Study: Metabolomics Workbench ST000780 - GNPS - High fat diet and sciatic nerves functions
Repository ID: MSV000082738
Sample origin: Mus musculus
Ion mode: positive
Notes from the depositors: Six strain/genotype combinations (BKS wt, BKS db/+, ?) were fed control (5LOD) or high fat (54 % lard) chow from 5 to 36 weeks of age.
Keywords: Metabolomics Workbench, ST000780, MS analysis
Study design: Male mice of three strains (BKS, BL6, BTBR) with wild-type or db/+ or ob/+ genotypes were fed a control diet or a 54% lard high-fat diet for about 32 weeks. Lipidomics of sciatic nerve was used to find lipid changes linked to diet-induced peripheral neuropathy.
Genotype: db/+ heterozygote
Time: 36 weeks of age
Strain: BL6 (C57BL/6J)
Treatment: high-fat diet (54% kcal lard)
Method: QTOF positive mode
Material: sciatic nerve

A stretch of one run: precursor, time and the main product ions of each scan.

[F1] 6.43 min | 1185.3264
                M/Z  Relative intensity
=======================================
           790.5494                 100
           605.5465                  80
           791.5524                  10
           649.5139                   9
           606.5523                   9
           782.5604                   5
          1185.3318                   4
           758.5596                   4
           759.5701                   2
           783.5739                   2
           806.5689                   2
           655.5552                   2
           650.5337                   2
           699.5186                   1

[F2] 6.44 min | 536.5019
                M/Z  Relative intensity
=======================================
           518.4896                 100
           262.2529                  83
           536.4964                  23
           280.2663                  13
           500.4889                  11
           250.2510                   6
           281.0496                   4
           264.2712                   2
           256.2665                   2
           488.4897                   1
           488.4736                   1
           341.0182                   1
           147.0610                   1
           503.1097                   1

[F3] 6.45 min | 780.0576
                M/Z  Relative intensity
=======================================
           759.5673                 100
           184.0719                  56
           758.5644                  55
           760.5712                  40
           721.4772                  20
           597.4808                  18
           185.0768                   6
           575.4994                   4
           605.5397                   4
           733.5577                   3
           721.5724                   3
           146.9817                   2
           780.0659                   2
           721.5352                   2

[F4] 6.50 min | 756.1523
                M/Z  Relative intensity
=======================================
           184.0712                 100
           738.5872                  62
           558.5195                  29
           576.5308                  21
           262.2506                  20
           572.4639                  12
           753.5690                  11
           694.5206                   9
           732.5443                   8
           594.5349                   7
           696.4537                   6
           733.5700                   6
           731.6342                   6
           546.5163                   5

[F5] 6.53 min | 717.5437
                M/Z  Relative intensity
=======================================
           576.5040                 100
           184.0727                  16
           575.5024                  12
           699.5844                   1

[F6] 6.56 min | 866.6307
                M/Z  Relative intensity
=======================================
           808.5822                 100
           681.5797                  51
           184.0723                  11
           725.5494                   4
           767.5382                   4
           626.5224                   3
           341.3051                   1

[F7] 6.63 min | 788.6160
                M/Z  Relative intensity
=======================================
           603.5305                 100
           184.0726                  36
           647.4989                  14
           745.4742                   6
           784.5761                   5
           186.0771                   4
           185.0764                   4
           730.5623                   2
           339.2897                   2
           352.2867                   2
           786.0508                   2
           125.0011                   1
           602.5120                   1
           265.2523                   1

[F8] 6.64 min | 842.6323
                M/Z  Relative intensity
=======================================
           784.5791                 100
           842.6223                  21
           657.5764                  19
           184.0733                  12
           701.5416                   1

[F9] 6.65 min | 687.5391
                M/Z  Relative intensity
=======================================
           687.5427                 100
           499.4278                  14
            59.0617                   5
           285.2395                   5
           629.4990                   5
           670.3917                   4
           629.4742                   4
           310.2380                   4
           611.4725                   3
           379.2821                   3
           298.2433                   3
           422.4054                   2
           311.2573                   2
           447.2772                   2

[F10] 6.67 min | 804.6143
                M/Z  Relative intensity
=======================================
           746.5657                 100
           619.5620                  51
           184.0725                  16
           605.5457                   6
           663.5280                   2

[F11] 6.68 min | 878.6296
                M/Z  Relative intensity
=======================================
           820.5807                 100
           878.6199                  22
           184.0732                  14
           606.5496                   4
           605.5327                   2
           861.4254                   2
           791.5450                   2
           693.5674                   2
           798.6666                   2
           636.6296                   2
           605.5654                   2
           636.6113                   1
           778.6742                   1
           780.6445                   1

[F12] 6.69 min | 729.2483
                M/Z  Relative intensity
=======================================
           184.0728                 100
           549.5320                  66
           567.5486                  65
           711.5777                  38
           265.2720                  28
           548.5336                  28
           566.5575                  19
           566.5391                  17
           588.5306                  14
           339.2847                  12
           711.6118                  12
           531.5347                  12
           551.5573                  11
           547.5332                  11

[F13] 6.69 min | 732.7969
                M/Z  Relative intensity
=======================================
           184.0736                 100
           185.0763                  39
           714.5957                  12
           125.0007                   8
           730.2601                   6
            86.0980                   3
           166.0633                   1
           591.5242                   1
           184.9626                   1

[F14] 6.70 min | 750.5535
                M/Z  Relative intensity
=======================================
           609.5176                 100
           386.2762                  73
           387.2787                  60
           385.2712                  39
           365.2626                  36
           364.2605                  23
           366.2683                  14
           692.5591                  13
           363.2891                  12
           184.0728                   9
           388.2614                   7
           732.5176                   6
           608.5150                   5
           510.2880                   5

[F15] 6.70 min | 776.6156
                M/Z  Relative intensity
=======================================
           718.5703                 100
           591.5639                  32
           386.2760                  32
           387.2793                  26
           184.0728                  24
           635.5263                  17
           385.2725                  16
           391.2797                  14
           390.2758                  12
           392.2814                   7
           340.2912                   7
           339.2901                   5
           634.5234                   3
           758.5491                   3

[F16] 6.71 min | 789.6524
                M/Z  Relative intensity
=======================================
           731.6047                 100
           184.0735                  26
           604.5361                   9

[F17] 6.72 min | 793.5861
                M/Z  Relative intensity
=======================================
           793.5911                 100
           735.5714                  34
           184.0737                  22
           652.5365                   7
           185.0762                   3
           734.5676                   3
           608.5578                   2
           264.2682                   2
           613.6084                   1
           265.2726                   1
           606.5491                   1
           791.0597                   1
           631.6227                   1

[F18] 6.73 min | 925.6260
                M/Z  Relative intensity
=======================================
           793.6718                 100
           891.6384                  66
           731.6041                  53
           811.6834                  39
           631.6201                  19
           925.6263                  10
           184.0737                   9
           613.6098                   6
           792.6661                   5
           649.6292                   4
           630.6143                   4
           908.6646                   3
           264.2698                   3
           873.6290                   3

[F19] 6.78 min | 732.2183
                M/Z  Relative intensity
=======================================
           184.0739                 100
           185.0770                  11
           591.5239                   4
           714.5959                   3
           125.0001                   3
           590.5209                   2
           713.5994                   2
            86.0980                   1

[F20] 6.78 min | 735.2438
                M/Z  Relative intensity
=======================================
           184.0738                 100
           185.0767                  28
           733.2081                   7
           125.0007                   6
            86.0981                   3
           496.3383                   1
           497.3434                   1
           478.3266                   1

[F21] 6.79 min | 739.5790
                M/Z  Relative intensity
=======================================
           739.5840                 100
           184.0735                  19
           735.5779                  12
           185.0773                   9
           186.0753                   7
           187.0802                   3
           496.3508                   2
           186.0936                   1
           700.5399                   1
           125.0032                   1
            86.1010                   1

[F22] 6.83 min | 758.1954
                M/Z  Relative intensity
=======================================
           184.0732                 100
           185.0760                   5
           756.5436                   4
           726.5375                   4
           737.5852                   3
           339.2900                   3
           735.5612                   3
           480.3083                   3
           734.5697                   2
           125.0007                   2
           736.5543                   2
           755.1824                   1
            86.0978                   1
           755.5987                   1

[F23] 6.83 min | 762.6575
                M/Z  Relative intensity
=======================================
           184.0733                 100
           185.0758                  55
           186.0776                  32
           760.1429                  14
           125.0003                   7
            86.0979                   3
           497.3410                   2
           498.3446                   2
           579.5225                   2
           166.0623                   1

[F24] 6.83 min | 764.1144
                M/Z  Relative intensity
=======================================
           184.0734                 100
           185.0764                  39
           186.0769                  32
           762.5867                   6
           187.0809                   5
           125.0003                   5
           760.5822                   3
            86.0978                   2
           761.1317                   2
           746.6007                   2

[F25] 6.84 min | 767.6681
                M/Z  Relative intensity
=======================================
           626.5207                 100
           184.0729                  20
           760.5866                  17
           625.5128                   7
           767.6619                   5
           708.5150                   4
           339.2858                   4
           734.5822                   3
           578.5205                   3
           627.5569                   2
           757.6005                   2
           185.0760                   2
           340.2936                   2
           758.5618                   2

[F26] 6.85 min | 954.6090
                M/Z  Relative intensity
=======================================
           760.5828                 100
           954.6108                  25
           184.0735                  10

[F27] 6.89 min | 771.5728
                M/Z  Relative intensity
=======================================
           753.6028                 100
           760.5818                  82
           184.0737                  45
           591.5519                  33
           573.5427                  24
           630.5452                  21
           723.4919                  14
           262.2540                  11
           761.5859                  11
           599.4980                   9
           762.5868                   8
           263.2563                   7
           763.5875                   6
           590.5508                   6

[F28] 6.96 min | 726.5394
                M/Z  Relative intensity
=======================================
           339.2884                 100
           388.2601                  90
           585.5210                  73
           726.5373                  58
           337.2737                  47
           390.2764                  27
           462.2971                  22
           708.5305                  10
           290.2845                   6
           265.2530                   6
           308.2949                   5
           724.2103                   5
           460.2814                   4
           303.2684                   4

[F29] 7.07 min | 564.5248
                M/Z  Relative intensity
=======================================
           546.5212                 100
           262.2531                  59
           528.5144                  12
           280.2649                   8
           264.2684                   7
           250.2545                   6
           516.5131                   3
           284.2984                   3
           252.2694                   2

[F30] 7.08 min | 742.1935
                M/Z  Relative intensity
=======================================
           724.6049                 100
           562.5522                  49
           264.2682                  31
           601.5172                  16
           544.5452                  16
           550.5538                   9
           627.5356                   8
           278.2829                   8
           580.5605                   5
           532.5408                   4
           580.5765                   3
           282.2780                   3
           252.2705                   2
           184.0722                   2

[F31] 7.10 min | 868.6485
                M/Z  Relative intensity
=======================================
           810.5963                 100
           683.5916                  22
           184.0735                  11
           769.5544                   2
           628.5352                   2

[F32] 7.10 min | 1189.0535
                M/Z  Relative intensity
=======================================
          1183.3820                 100
          1183.7179                  93
          1120.3557                  40
          1120.6917                  35
          1173.2540                  14
           937.1031                  10
          1050.1888                  10
          1177.7091                  10
           289.1497                   9
          1178.0470                   9
          1123.7192                   9
           993.6432                   9
          1087.3340                   8
          1173.7568                   8

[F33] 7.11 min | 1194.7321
                M/Z  Relative intensity
=======================================
          1183.3822                 100
          1183.7175                  81
          1120.6902                  40
          1120.3563                  38
          1173.2560                  15
           289.1503                  11
          1177.7106                  11
           937.1048                  10
          1050.1880                  10
          1189.0579                  10
          1189.3910                   9
          1087.6663                   9
           993.6458                   9
          1178.0414                   9

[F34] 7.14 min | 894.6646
                M/Z  Relative intensity
=======================================
           836.6090                 100
           709.6074                  63
           796.6866                  10
           184.0718                  10
           814.7016                   4
           685.6088                   4
           794.6863                   2
           634.6399                   2
           423.3813                   2
           812.6956                   2
           654.5493                   2
           264.2690                   2
           795.5748                   1
           652.6588                   1

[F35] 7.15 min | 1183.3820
                M/Z  Relative intensity
=======================================
          1183.3816                 100
           786.5947                  39
          1120.6880                  33
          1120.3593                  30
           760.5867                  15
          1050.1919                  11
          1178.0406                  10
           289.1451                   9
          1087.6682                   9
           937.1087                   8
           831.0252                   7
          1177.7084                   7
          1123.7145                   6
          1173.2333                   6

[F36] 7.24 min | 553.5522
                M/Z  Relative intensity
=======================================
           535.5260                 100
           265.2717                  50
           264.2684                  47
           517.5145                  14
           283.2813                   8
           282.2781                   6
           252.2681                   5
           253.2717                   4
           505.5149                   4

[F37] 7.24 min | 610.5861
                M/Z  Relative intensity
=======================================
           592.5620                 100
           610.5803                  77
           575.4913                  51
           264.2675                  38
           574.5505                  27
            59.0627                  15
           338.2752                  14
           339.2795                  12
           593.4974                  11
           312.2594                  11
           252.2690                   9
           313.2629                   8
           311.2585                   7
           337.2703                   7

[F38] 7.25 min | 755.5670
                M/Z  Relative intensity
=======================================
           575.5559                 100
           264.2675                  43
           593.5660                  34
           265.2710                  31
           614.5525                  27
           574.5530                  18
           577.5714                  17
           563.5552                  13
           391.3098                   7
           252.2677                   6
           592.5621                   6
           390.3045                   6
           392.3120                   4
           253.2698                   4

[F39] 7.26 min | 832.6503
                M/Z  Relative intensity
=======================================
           774.5953                 100
           647.5938                  28
           184.0730                  14
           814.6544                   3
           652.5981                   1
           264.2676                   1

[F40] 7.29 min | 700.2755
                M/Z  Relative intensity
=======================================
           311.2551                 100
           313.2740                  86
           559.5081                  70
           264.2705                  36
           339.2968                  27
           104.9001                  15
           339.2788                   9
            59.0608                   4

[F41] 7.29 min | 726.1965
                M/Z  Relative intensity
=======================================
           339.2885                 100
           388.2604                  58
           585.5180                  57
           337.2734                  38
           682.4922                  29
           335.2558                  19
           390.2708                  17
           681.4958                  17
           308.2937                  14
           462.2878                  10
           392.2849                   8
           164.0087                   7
           339.3134                   6
           123.1189                   5

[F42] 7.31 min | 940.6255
                M/Z  Relative intensity
=======================================
           746.6026                 100
           940.6249                  23
           184.0722                  12

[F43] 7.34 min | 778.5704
                M/Z  Relative intensity
=======================================
           778.5689                 100
           389.3041                  89
           637.5522                  46
           390.2767                  43
           512.3128                   8
           386.2765                   4
           760.5589                   4
           387.2801                   3
           292.2986                   3
           464.3119                   2
           385.2740                   2
           305.2834                   2
           393.2940                   2
           776.0673                   1

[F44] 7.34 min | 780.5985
                M/Z  Relative intensity
=======================================
           639.5625                 100
           390.3068                  70
           391.3076                  54
           389.3044                  32
           392.2822                  12
           600.5710                  12
           638.5563                   8
           618.5817                   5
           637.5524                   4
           513.3157                   4
           262.2526                   4
           514.3201                   3
           762.5704                   3
           264.2690                   3

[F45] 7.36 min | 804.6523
                M/Z  Relative intensity
=======================================
           746.6016                 100
           417.3334                  21
           184.0727                  18
           663.5656                   9
           388.2612                   8
           415.3175                   2
           540.3467                   2
           389.3064                   1

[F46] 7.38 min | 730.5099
                M/Z  Relative intensity
=======================================
           340.2932                 100
           339.2898                  72
           589.5455                  69
           341.2965                  67
           391.2804                  59
           390.2769                  38
           392.2833                  37
           588.5413                  12
           712.5519                   9
           464.3043                   8
           463.3008                   8
           587.5379                   7
           728.2177                   4
           293.3030                   4

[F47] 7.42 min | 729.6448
                M/Z  Relative intensity
=======================================
           339.2881                 100
           340.2918                  99
           588.5396                  83
           391.2793                  78
           390.2753                  77
           463.3000                  14
           711.5478                  13
           462.2972                  11
           338.2767                  10
           337.2735                  10
           587.5372                   9
           292.2997                   6
           293.3030                   6
           727.2183                   6

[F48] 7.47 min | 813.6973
                M/Z  Relative intensity
=======================================
           184.0734                 100
           185.0761                  32
           186.0775                  11
           795.6562                   7
           811.0610                   4
           125.0003                   2

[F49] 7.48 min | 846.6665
                M/Z  Relative intensity
=======================================
           661.6082                 100
           788.6113                  61
           184.0733                   8
           352.2837                   1

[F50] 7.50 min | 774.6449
                M/Z  Relative intensity
=======================================
           612.5895                 100
           594.5794                  69
           184.0730                  33
           633.5681                  15
           576.5677                   4
           605.5502                   4
           739.6240                   4
           757.6371                   4
           284.2943                   3
           328.3198                   2
           756.6254                   2
           632.5630                   2
           266.2834                   2
           185.0751                   2

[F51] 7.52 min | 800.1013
                M/Z  Relative intensity
=======================================
           638.6030                 100
           788.6183                  96
           789.6206                  83
           620.5952                  82
           781.6384                  76
           782.6450                  61
           184.0737                  46
           764.6380                  42
           619.5836                  38
           601.5745                  31
           602.5842                  28
           262.2523                  25
           800.1020                  16
           752.5338                  16

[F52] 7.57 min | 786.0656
                M/Z  Relative intensity
=======================================
           184.0735                 100
           767.6454                  17
           768.6334                  15
           605.5992                  10
           623.6122                   8
           606.5814                   6
           588.5694                   4
           264.2672                   3
           124.9999                   3
           604.5921                   2
           263.2569                   2
           262.2546                   2
            86.0977                   1
           586.5722                   1

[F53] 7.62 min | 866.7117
                M/Z  Relative intensity
=======================================
           866.7144                 100
           790.6511                  20
           628.6029                   7
           808.6638                   5
           184.0734                   3
            59.0628                   2
           610.5914                   2
           264.2695                   1
           646.6070                   1
           262.0515                   1
           830.6455                   1
           681.5726                   1
           185.0774                   1
           808.5811                   1

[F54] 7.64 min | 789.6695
                M/Z  Relative intensity
=======================================
           184.0732                 100
           185.0759                  41
           787.0841                  16
           125.0003                   8
           525.3712                   3
            86.0978                   3
           184.9625                   3
           524.3659                   2
           606.5513                   2

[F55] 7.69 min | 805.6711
                M/Z  Relative intensity
=======================================
           805.6684                 100
           184.0729                  24
           747.6057                  14
           626.6027                  13
           788.6600                  13
           414.3056                  10
           413.3057                   8
           608.5947                   7
           664.5693                   6
           392.2918                   5
           393.2943                   4
           643.6233                   2
           624.6171                   2
           642.6194                   2

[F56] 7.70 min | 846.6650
                M/Z  Relative intensity
=======================================
           788.6097                 100
           661.6085                  37
           184.0730                  12
           667.6404                   4
           829.6902                   4
           649.6257                   2

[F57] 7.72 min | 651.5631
                M/Z  Relative intensity
=======================================
           651.5601                 100
            59.0621                  31
           339.2912                  22
           337.2743                  16
           601.5154                  15
           633.6327                   8
           574.4965                   6
           379.2857                   5
           380.2883                   4
           408.3073                   4
           245.2273                   4
           380.3041                   3
           354.2681                   2
           574.4769                   2

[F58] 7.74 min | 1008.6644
                M/Z  Relative intensity
=======================================
           814.6384                 100
          1008.6542                  26
           184.0729                  11
           813.6791                   5

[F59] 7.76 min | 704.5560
                M/Z  Relative intensity
=======================================
           704.5532                 100
           313.2721                  57
           392.2884                  30
           563.5361                  16
           436.2821                   4
           307.2961                   2
           184.0729                   2
           294.3141                   2
           686.5518                   2
           341.3015                   1
           257.2459                   1
           312.3141                   1
           239.2333                   1
           285.2399                   1

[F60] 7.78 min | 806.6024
                M/Z  Relative intensity
=======================================
           806.5991                 100
           417.3328                  41
           665.5790                  18
           390.2739                  16
           602.5829                   3
           540.3409                   3
           389.3010                   3
           184.0728                   2
           620.5930                   2
           590.5881                   2
           418.3060                   2
           264.2669                   1
           604.6012                   1
           782.6359                   1

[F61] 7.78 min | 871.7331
                M/Z  Relative intensity
=======================================
           813.6801                 100
           184.0733                  20
           686.6198                  12
           730.5895                   4
           628.5936                   4
           826.6683                   4
           854.6999                   4
           813.6083                   3
           808.6677                   3
           840.6429                   2
           784.6416                   2
           808.6444                   2
           630.6493                   2
           685.6049                   1

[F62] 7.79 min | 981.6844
                M/Z  Relative intensity
=======================================
           787.6641                 100
           184.0736                  15
           590.5576                   9
           787.5925                   5
           589.5468                   4
           789.6188                   3
           589.5644                   3
           787.7394                   2
           788.6058                   2
           713.5541                   1
           712.5611                   1

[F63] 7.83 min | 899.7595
                M/Z  Relative intensity
=======================================
           782.6479                 100
           899.7610                  75
           841.6465                  43
           602.5823                  31
           620.5948                  30
           800.6587                  25
           714.6500                  19
           264.2692                  14
           628.6044                  10
           590.5798                   7
           604.5966                   5
           616.6003                   5
           646.6118                   5
           184.0733                   4

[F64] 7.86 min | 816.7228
                M/Z  Relative intensity
=======================================
           184.0736                 100
           185.0763                  42
           186.0779                  29
           798.6774                   7
           814.0743                   5
           187.0805                   3
           125.0000                   3
           654.6259                   2

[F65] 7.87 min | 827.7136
                M/Z  Relative intensity
=======================================
           809.6652                 100
           647.6143                  39
           629.6031                  35
           792.6675                  23
           810.6776                  15
           264.2688                  11
           630.6156                  10
           646.6106                   6
           617.6047                   6
           628.6004                   6
           265.2714                   6
           631.6191                   4
           665.6241                   4
           262.2524                   3

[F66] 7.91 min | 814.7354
                M/Z  Relative intensity
=======================================
           184.0730                 100
           185.0755                  36
           796.6729                  32
           812.0704                  13
           125.0002                   9
           184.9629                   7
           634.6148                   4
            86.0981                   4
           184.8504                   3
           652.6194                   3
           613.6077                   2
           737.5955                   2
           166.0624                   2
           265.2714                   1

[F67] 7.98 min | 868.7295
                M/Z  Relative intensity
=======================================
           868.7277                 100
           792.6680                  37
           630.6152                  16
           810.6765                  11
            59.0631                   5
           264.2680                   5
           612.6057                   5
           648.6278                   2
           184.0731                   1
           865.9365                   1
           600.6003                   1
           865.9813                   1
           614.6213                   1

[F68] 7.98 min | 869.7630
                M/Z  Relative intensity
=======================================
           793.6709                 100
           631.6172                  42
           811.6796                  29
            59.0633                  12
           834.6757                   9
           613.6097                   9
           630.6142                   9
           264.2681                   8
           792.6701                   8
           649.6293                   6
           852.6886                   5
           866.9431                   4
           265.2722                   4
           672.6290                   3

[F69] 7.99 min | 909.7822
                M/Z  Relative intensity
=======================================
           792.6663                 100
           810.6777                  51
           909.7808                  49
           630.6143                  44
           264.2690                  13
           612.6057                  10
           648.6274                   6
           491.3570                   4
           849.6333                   4
           490.3526                   4
           614.6242                   2
           600.6036                   2
           282.2799                   1

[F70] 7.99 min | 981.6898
                M/Z  Relative intensity
=======================================
           787.6657                 100
           981.6935                  20
           184.0735                  15
           813.6769                   2

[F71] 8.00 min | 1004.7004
                M/Z  Relative intensity
=======================================
          1004.7073                 100
           792.6688                  41
           195.0358                  26
           810.6778                  20
           630.6148                  16
           810.6039                   3
           612.6076                   3
           264.2690                   3
           648.6305                   2
           116.9678                   2
           282.2747                   1

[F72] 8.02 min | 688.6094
                M/Z  Relative intensity
=======================================
           653.5673                 100
           342.3089                  34
           671.5563                  32
           341.3043                  27
           343.3113                  18
           339.2895                  12
           389.3054                   9
           313.2734                   8
           387.2951                   8
           386.2770                   7
           579.5322                   6
           415.3389                   4
           312.2403                   3
           311.2370                   3

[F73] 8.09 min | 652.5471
                M/Z  Relative intensity
=======================================
           652.5458                 100
           634.6262                  46
           379.2820                  36
           355.2822                  29
           575.4996                  24
           547.4690                  16
           407.3145                  15
           381.2988                  13
           616.6069                   6
           264.2679                   5
           353.2669                   5
           263.2364                   5
           339.2881                   3
           604.6002                   2

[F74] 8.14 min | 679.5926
                M/Z  Relative intensity
=======================================
            59.0629                 100
           382.3008                  65
           574.4875                  63
           602.5181                  59
           381.2985                  58
           408.3165                  57
           380.2856                  56
           379.2805                  47
           407.3155                  38
           662.5369                  22
           632.6289                   9
           573.5002                   8
           601.5465                   7
           263.2364                   7

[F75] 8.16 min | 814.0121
                M/Z  Relative intensity
=======================================
           184.0733                 100
           651.6450                  73
           633.6351                  51
           795.6726                  13
           650.6432                  12
           632.6309                  10
           125.0004                   5
           811.0745                   4
           615.6216                   3
           284.2944                   3
           285.2990                   2
            86.0981                   2
           266.2832                   1
           302.3064                   1

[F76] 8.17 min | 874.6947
                M/Z  Relative intensity
=======================================
           816.6447                 100
           689.6415                  81
           184.0736                  11

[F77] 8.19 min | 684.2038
                M/Z  Relative intensity
=======================================
           684.1970                 100
           429.0879                  23
           341.0167                  18
           355.0699                  15
           221.0862                   4
           667.5251                   4
           281.0512                   4
           207.0315                   3
           359.0293                   2
           267.0029                   2
           147.0647                   1
           415.0365                   1
           324.9910                   1
           266.9869                   1

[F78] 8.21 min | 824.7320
                M/Z  Relative intensity
=======================================
           806.6808                 100
           644.6305                  50
           264.2689                  19
           626.6192                  17
           683.5941                   8
           662.6412                   7
           278.2844                   6
           628.6386                   3
           491.3699                   3
           614.6218                   2
           282.2799                   2
           252.2687                   1
           765.5887                   1
           575.5002                   1

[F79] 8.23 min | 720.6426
                M/Z  Relative intensity
=======================================
           605.5474                 100
           720.6470                  80
           184.0747                  50
           100.1139                  33
            59.0629                  11
           579.5321                   8
            83.0872                   4
           421.2614                   3
           313.2742                   2
            55.0584                   2

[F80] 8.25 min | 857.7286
                M/Z  Relative intensity
=======================================
           857.7304                 100
           839.7054                  23
           781.6708                  17
           660.6044                  11
           677.6566                   6
           619.6202                   5
           840.6981                   5
           822.6749                   5
           799.6853                   5
           659.6400                   4
           678.6123                   3
           658.6398                   2
           395.3503                   2
           675.6507                   2

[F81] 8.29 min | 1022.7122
                M/Z  Relative intensity
=======================================
          1022.7167                 100
           195.0366                  36
           810.6802                  21
           828.6937                   9
           648.6234                   6
           630.6216                   3
           116.9692                   2
           828.6551                   2
           184.0759                   1
           618.6122                   1

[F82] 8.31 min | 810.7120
                M/Z  Relative intensity
=======================================
           630.6168                 100
           648.6277                  42
           264.2687                  39
           632.6328                  22
           618.6168                  17
           792.6702                  17
           252.2686                   7
           384.3833                   6
           669.6149                   5
           282.2794                   5
           808.0852                   4
           366.3731                   3
           612.6117                   2
           247.2422                   2

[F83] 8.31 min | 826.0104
                M/Z  Relative intensity
=======================================
           807.6869                 100
           645.6352                  40
           627.6245                  13
           262.2526                  13
           263.2560                   8
           644.6308                   6
           663.6407                   4
           264.2685                   3
           276.2689                   2
           629.6390                   2
           626.6191                   2
           184.0713                   2
           685.6097                   2
           630.6172                   2

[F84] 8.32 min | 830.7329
                M/Z  Relative intensity
=======================================
           812.6816                 100
           650.6325                  50
           632.6229                  40
           649.6298                  17
           631.6193                  14
           264.2682                  11
           265.2718                  11
           620.6230                   8
           630.6155                   8
           648.6255                   7
           668.6462                   7
           634.6386                   6
           184.0735                   5
           266.2752                   4

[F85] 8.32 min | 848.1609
                M/Z  Relative intensity
=======================================
           812.6841                 100
           848.1647                  64
           830.6943                  55
           650.6339                  24
           632.6230                  20
           813.6912                  13
           649.6281                   8
           831.6948                   8
           789.6187                   8
           631.6176                   7
           662.6178                   7
           264.2666                   7
           265.2705                   6
           668.6448                   5

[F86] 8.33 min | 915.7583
                M/Z  Relative intensity
=======================================
           810.6759                 100
           816.6429                  51
           915.7533                  48
           648.6252                  33
           828.6876                  27
           630.6147                  25
           264.2662                   8
           857.6756                   8
           184.0714                   5
           618.6183                   4
           794.6848                   4
           632.6305                   3
           666.6325                   2
           812.6987                   2

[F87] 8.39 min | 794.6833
                M/Z  Relative intensity
=======================================
           794.6782                 100
           264.2683                  21
           614.6203                  21
           632.6306                  11
           616.6357                   7
           282.2788                   4
           252.2689                   3
           602.6193                   3
           792.1281                   3
           368.3870                   2
           521.3818                   1
           444.3304                   1
           575.5013                   1
           497.3841                   1

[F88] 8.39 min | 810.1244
                M/Z  Relative intensity
=======================================
           264.2682                 100
           421.3647                  81
           630.6223                  72
           792.6679                  52
           632.6364                  46
           669.6157                  42
           614.6235                  37
           794.6732                  28
           648.6226                  22
           794.6989                  22
           390.2747                  20
           419.3475                  18
           616.6415                  17
           252.2676                  17

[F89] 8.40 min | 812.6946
                M/Z  Relative intensity
=======================================
           794.6769                 100
           632.6266                  82
           614.6163                  43
           264.2674                  24
           812.6881                  18
           650.6384                  18
           616.6339                  14
           602.6190                  13
           796.5280                  10
           282.2784                   9
           796.7487                   8
           252.2680                   7
           796.9589                   7
           368.3875                   6

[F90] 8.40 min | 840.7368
                M/Z  Relative intensity
=======================================
           822.7045                 100
           660.6516                  31
           264.2673                  11
           642.6412                  10
           659.6481                   8
           265.2704                   8
           794.6822                   6
           632.6255                   5
           678.6635                   5
           614.6157                   4
           699.6220                   4
           184.0739                   3
           616.6356                   3
           658.6496                   3

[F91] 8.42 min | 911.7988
                M/Z  Relative intensity
=======================================
           794.6815                 100
           812.6922                  49
           911.7943                  45
           632.6294                  41
           264.2674                  12
           614.6195                  11
           650.6398                   6
           493.3747                   4
           492.3713                   3
           851.6406                   3
           602.6228                   1
           616.6354                   1
